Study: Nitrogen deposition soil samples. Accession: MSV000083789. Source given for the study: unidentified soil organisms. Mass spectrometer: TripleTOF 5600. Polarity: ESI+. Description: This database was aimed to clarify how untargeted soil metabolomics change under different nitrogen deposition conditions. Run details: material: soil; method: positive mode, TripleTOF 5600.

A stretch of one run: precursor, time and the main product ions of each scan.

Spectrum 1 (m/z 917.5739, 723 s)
256.2611 [3.1], 338.3406 [1.9], 565.2555 [3.6], 576.5632 [5.4], 579.2623 [2.5], 579.2867 [3.8], 607.2450 [5.1], 639.2698 [11.1], 639.2951 [4.0], 723.5705 [2.0], 723.6146 [3.3], 750.7083 [2.1], 755.5807 [2.1], 858.5577 [3.8], 885.5474 [12.8], 885.5765 [7.8], 885.6194 [2.5], 917.5725 [100.0]

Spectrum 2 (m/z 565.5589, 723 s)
281.2961 [19.6], 282.2798 [80.0], 299.3036 [29.0], 309.3196 [14.7], 310.3084 [100.0], 327.3386 [6.1], 565.5540 [25.8]

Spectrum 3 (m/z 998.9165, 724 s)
358.3040 [3.5], 358.3175 [8.4], 375.3386 [10.4], 385.3290 [4.6], 401.3500 [11.2], 639.5818 [90.4], 665.5858 [9.6], 665.6281 [3.6], 680.5780 [4.9], 681.5887 [12.8], 921.8334 [17.0], 921.8824 [2.8], 939.8517 [100.0], 940.8448 [4.3], 981.8043 [2.9], 981.8441 [19.0], 981.8766 [2.9], 998.9076 [48.6]

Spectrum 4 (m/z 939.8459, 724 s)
358.3080 [14.9], 375.3345 [14.2], 384.3257 [14.6], 401.3537 [19.3], 622.5625 [1.3], 639.5834 [100.0], 640.6157 [1.3], 665.5867 [8.4], 921.8475 [16.6], 921.8935 [1.1], 939.8406 [89.8]

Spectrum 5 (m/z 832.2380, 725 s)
73.0473 [1.8], 147.0655 [4.8], 207.0315 [3.1], 221.0837 [14.8], 266.9991 [5.4], 281.0511 [22.1], 295.0997 [2.2], 326.9630 [2.0], 341.0180 [10.3], 355.0691 [66.8], 400.9854 [3.7], 415.0379 [8.3], 429.0836 [11.3], 489.0562 [1.9], 503.1057 [8.9], 577.1268 [4.0], 815.1978 [1.6], 832.2374 [100.0]

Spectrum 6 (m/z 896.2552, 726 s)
80.0503 [43.0], 81.0536 [6.7], 116.9685 [9.4], 195.0345 [100.0], 196.0421 [12.8], 385.3392 [4.8], 402.3455 [4.1], 402.3625 [3.7], 599.5071 [17.8], 618.5566 [4.0], 665.6003 [15.7], 666.5772 [22.5], 666.6072 [45.9], 683.6000 [8.5], 684.5928 [7.4], 684.6255 [9.5], 702.6226 [69.5], 811.4163 [5.8]

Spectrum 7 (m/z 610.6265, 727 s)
73.0479 [14.6], 221.0831 [24.3], 222.0856 [23.8], 250.2552 [9.6], 267.0017 [42.2], 267.9983 [24.2], 281.0504 [31.8], 282.0531 [17.8], 282.2780 [10.8], 309.3219 [14.0], 310.3015 [16.0], 327.3313 [10.3], 355.0671 [84.9], 356.0705 [100.0], 416.0347 [13.2], 565.5639 [76.7], 574.5598 [18.2], 592.5649 [65.6]

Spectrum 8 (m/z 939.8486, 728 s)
105.0686 [1.1], 358.3144 [15.4], 367.3028 [3.0], 375.3337 [6.1], 384.3271 [15.4], 401.3536 [16.3], 580.5883 [3.8], 639.5842 [88.4], 639.6258 [2.6], 921.8448 [35.6], 939.8373 [100.0]

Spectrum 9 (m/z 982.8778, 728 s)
120.0854 [2.7], 282.0603 [3.1], 384.3280 [38.8], 384.3487 [2.4], 401.3510 [30.5], 663.5754 [4.7], 664.5798 [14.1], 665.5660 [7.8], 665.5996 [100.0], 665.6481 [4.7], 666.5824 [3.1], 667.5966 [9.4], 682.5840 [3.2], 947.8547 [23.4], 964.8569 [7.6], 965.8553 [92.5], 965.8850 [42.6], 982.8699 [9.5]

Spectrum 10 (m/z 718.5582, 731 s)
105.0704 [1.8], 117.0698 [1.1], 131.0863 [1.7], 164.0928 [1.0], 355.3011 [5.1], 367.2994 [2.2], 384.3260 [44.7], 401.3520 [36.1], 665.5943 [100.0], 683.6043 [20.9], 701.6154 [48.1], 718.5577 [7.7]

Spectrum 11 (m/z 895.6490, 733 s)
80.0525 [3.6], 116.9718 [8.7], 195.0368 [100.0], 384.3326 [2.6], 640.5931 [3.4], 665.5878 [50.4], 683.5800 [7.0], 701.6229 [44.6]

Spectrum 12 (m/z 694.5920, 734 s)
100.1125 [2.9], 411.4391 [4.0], 495.2685 [2.2], 522.5150 [20.1], 522.5311 [6.7], 649.6659 [7.5], 659.5204 [2.5], 676.5648 [22.9], 676.6072 [5.1], 676.6587 [17.8], 694.5867 [100.0]

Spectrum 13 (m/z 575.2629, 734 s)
100.1188 [5.8], 195.0325 [18.1], 575.2692 [100.0]

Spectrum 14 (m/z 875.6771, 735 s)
105.0728 [1.9], 131.0842 [7.7], 195.0387 [11.3], 337.2949 [1.7], 355.2958 [3.5], 355.3326 [1.7], 381.3812 [17.6], 381.4058 [5.4], 384.3289 [43.3], 401.3493 [10.6], 645.6078 [11.7], 645.6287 [57.1], 663.6094 [4.8], 663.6442 [18.4], 665.6050 [25.0], 665.6242 [7.1], 681.6481 [100.0], 875.6839 [24.6]

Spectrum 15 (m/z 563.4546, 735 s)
69.0724 [6.7], 94.0631 [5.8], 155.0622 [7.5], 155.0686 [7.5], 156.0731 [5.0], 173.0751 [6.2], 173.0847 [5.3], 174.0828 [9.7], 195.0336 [2.8], 276.2315 [78.9], 282.2822 [7.9], 318.2786 [71.4], 339.2523 [22.2], 342.3132 [14.8], 346.1559 [17.4], 360.3242 [88.8], 381.2803 [5.2], 546.2571 [100.0]

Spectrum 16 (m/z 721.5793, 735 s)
330.1708 [2.4], 384.3197 [6.4], 385.3279 [11.0], 386.3376 [9.1], 387.3403 [10.0], 402.3434 [3.0], 402.3634 [3.2], 403.3598 [8.6], 404.3675 [3.9], 666.5881 [2.3], 666.6138 [6.6], 667.5968 [2.7], 668.6072 [57.5], 686.5974 [5.1], 686.6195 [7.6], 703.6058 [3.7], 704.6197 [27.0], 721.5877 [100.0]

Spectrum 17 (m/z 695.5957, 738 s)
105.0704 [7.5], 175.1480 [25.8], 378.3819 [18.9], 412.3609 [29.7], 413.4372 [9.9], 414.3668 [19.8], 421.3495 [100.0], 523.5247 [78.0], 659.6259 [37.5], 677.6000 [25.4], 677.6497 [38.0]

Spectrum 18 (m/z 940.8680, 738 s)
358.3110 [23.1], 375.3411 [16.3], 384.3211 [20.2], 385.3467 [6.4], 386.3401 [26.1], 401.3532 [26.0], 402.3593 [9.2], 403.3763 [13.6], 639.5589 [17.8], 639.5847 [63.0], 640.5727 [6.2], 640.5869 [8.2], 666.6039 [9.8], 667.6094 [100.0], 684.6085 [5.7], 922.8538 [8.2], 923.7927 [8.2], 923.8536 [90.5]

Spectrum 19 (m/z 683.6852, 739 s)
341.0171 [13.2], 355.0771 [4.3], 355.2963 [5.9], 364.3515 [3.9], 365.3585 [7.5], 381.3877 [13.5], 382.3834 [20.1], 383.3880 [9.5], 384.3239 [29.8], 401.3503 [18.1], 429.0865 [10.1], 620.6142 [4.0], 638.6395 [12.3], 645.6341 [4.1], 647.6353 [100.0], 647.6803 [3.6], 665.6003 [60.8], 665.6396 [13.3]

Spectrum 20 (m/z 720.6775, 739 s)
330.1743 [2.5], 355.3049 [2.3], 357.3067 [2.6], 368.3174 [2.0], 384.3258 [11.2], 385.3321 [22.3], 386.3328 [11.8], 401.3472 [9.1], 402.3553 [19.3], 403.3577 [10.9], 665.5859 [3.3], 666.6351 [3.9], 667.6033 [100.0], 668.6096 [3.3], 675.5882 [1.8], 685.6123 [17.2], 691.6025 [2.1], 703.6200 [60.0]

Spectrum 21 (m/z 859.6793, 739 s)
100.1146 [7.2], 158.1539 [6.8], 195.0367 [55.6], 381.3798 [35.4], 381.3949 [10.6], 383.3951 [19.5], 384.3161 [10.6], 384.3424 [14.2], 386.3221 [7.1], 413.2749 [7.4], 647.6068 [4.6], 647.6329 [92.1], 647.6679 [11.5], 665.5905 [18.7], 665.6295 [14.0], 665.6525 [100.0], 723.6214 [29.2], 859.6838 [34.5]

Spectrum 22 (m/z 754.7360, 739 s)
74.0978 [12.7], 86.0967 [3.3], 100.1115 [4.5], 100.1183 [2.7], 364.3473 [5.1], 381.3837 [20.9], 381.4117 [5.2], 495.4559 [8.0], 547.5278 [8.4], 565.5035 [19.1], 645.6235 [95.1], 645.6511 [15.9], 647.6321 [17.0], 663.6509 [35.7], 681.6489 [100.0], 681.6944 [16.3], 695.6461 [9.4], 709.6636 [4.8]

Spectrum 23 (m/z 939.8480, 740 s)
355.2903 [3.1], 375.3385 [3.8], 384.3303 [24.9], 401.3516 [28.4], 402.3622 [1.3], 639.5634 [6.4], 639.6086 [1.9], 665.5945 [100.0], 665.6519 [1.3], 683.5945 [6.0], 683.6183 [6.6], 921.8061 [6.0], 921.8354 [12.4], 921.8762 [1.2], 921.9083 [1.5], 939.8408 [97.8]

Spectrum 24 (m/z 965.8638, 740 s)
355.3023 [4.1], 382.3957 [9.0], 384.3253 [21.7], 401.3521 [32.3], 646.6259 [19.5], 647.6368 [20.7], 664.6494 [11.9], 665.5944 [100.0], 667.6103 [3.6], 683.5939 [6.0], 683.6252 [8.0], 929.8768 [5.6], 947.8391 [13.7], 947.8885 [14.7], 961.8029 [5.2], 961.8437 [14.8], 961.8784 [13.8], 965.8574 [76.1]

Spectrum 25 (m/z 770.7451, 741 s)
100.1160 [5.9], 102.1288 [100.0], 386.3262 [2.9], 630.5748 [18.4], 670.6339 [3.8], 681.6416 [5.7], 770.7544 [16.1]

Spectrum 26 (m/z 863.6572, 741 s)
116.9677 [2.3], 134.9798 [6.8], 195.0351 [100.0], 195.0559 [3.1], 669.6302 [3.7], 863.6462 [25.4]

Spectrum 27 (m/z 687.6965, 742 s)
105.0697 [7.0], 106.0730 [1.5], 122.0968 [1.4], 386.3396 [22.9], 387.3432 [60.9], 388.3469 [1.4], 403.3663 [16.7], 404.3701 [23.7], 669.5942 [2.1], 669.6177 [5.8], 670.6282 [100.0], 671.6376 [1.6]

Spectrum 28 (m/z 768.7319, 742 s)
88.1152 [1.7], 100.1122 [21.2], 105.0731 [7.7], 386.3423 [81.5], 403.3690 [22.9], 509.4799 [6.1], 669.5804 [19.5], 669.6242 [100.0], 670.6259 [2.3], 673.6604 [6.2], 768.7281 [87.0]

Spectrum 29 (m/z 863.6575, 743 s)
116.9684 [11.3], 134.9800 [11.7], 195.0363 [100.0], 692.6093 [4.1]

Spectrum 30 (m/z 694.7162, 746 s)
100.1119 [3.3], 117.1418 [1.0], 262.2530 [1.5], 366.3732 [6.9], 383.4005 [27.7], 649.6570 [100.0], 676.6165 [2.7], 676.6541 [3.7], 676.6885 [4.4]
